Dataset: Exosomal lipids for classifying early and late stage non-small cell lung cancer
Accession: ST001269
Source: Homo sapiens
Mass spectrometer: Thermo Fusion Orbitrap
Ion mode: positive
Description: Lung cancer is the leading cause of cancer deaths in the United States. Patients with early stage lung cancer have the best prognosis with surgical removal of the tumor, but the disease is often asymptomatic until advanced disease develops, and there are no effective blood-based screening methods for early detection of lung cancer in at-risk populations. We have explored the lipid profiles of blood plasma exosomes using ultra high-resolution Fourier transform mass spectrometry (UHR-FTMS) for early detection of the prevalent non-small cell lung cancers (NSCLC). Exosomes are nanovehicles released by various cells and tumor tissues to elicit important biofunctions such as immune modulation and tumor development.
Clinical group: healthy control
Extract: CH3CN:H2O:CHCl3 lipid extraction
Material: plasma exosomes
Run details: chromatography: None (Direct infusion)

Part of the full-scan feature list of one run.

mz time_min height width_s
202.078 0.90 6.1e5 29
590.426 1.28 1.8e6 27
634.453 1.28 1.7e6 27
544.363 1.28 1.6e6 33
546.400 1.28 1.5e6 27
678.479 1.28 1.5e6 27
368.425 1.28 1.4e6 27
722.505 1.28 1.3e6 27
502.374 1.28 1.2e6 27
900.801 1.28 9.4e5 22
353.136 1.28 8.5e5 27
766.531 1.28 8.2e5 27
458.348 1.28 7.8e5 27
388.254 1.28 6.3e5 49
432.280 1.28 6.2e5 33
810.558 1.28 5.5e5 27
476.307 1.28 4.0e5 44
239.149 1.28 3.8e5 113
638.520 1.28 3.1e5 27
419.316 1.28 2.9e5 27
427.378 1.28 2.8e5 22
444.405 1.28 2.8e5 27
594.494 1.28 2.7e5 27
665.272 1.28 2.6e5 27
414.321 1.28 2.6e5 27
386.186 1.28 2.4e5 27
391.284 1.28 2.3e5 65
214.253 1.28 2.1e5 49
682.547 1.28 2.0e5 22
384.217 1.28 1.9e5 22
402.228 1.28 1.9e5 27
365.105 1.28 1.6e5 22
898.610 1.28 1.4e5 22
879.813 1.28 1.4e5 119
683.283 1.28 1.4e5 22
660.426 1.28 1.3e5 22
316.212 1.37 1.4e7 60
758.570 1.37 2.6e6 113
848.770 1.37 2.3e6 48
760.585 1.37 1.3e6 113
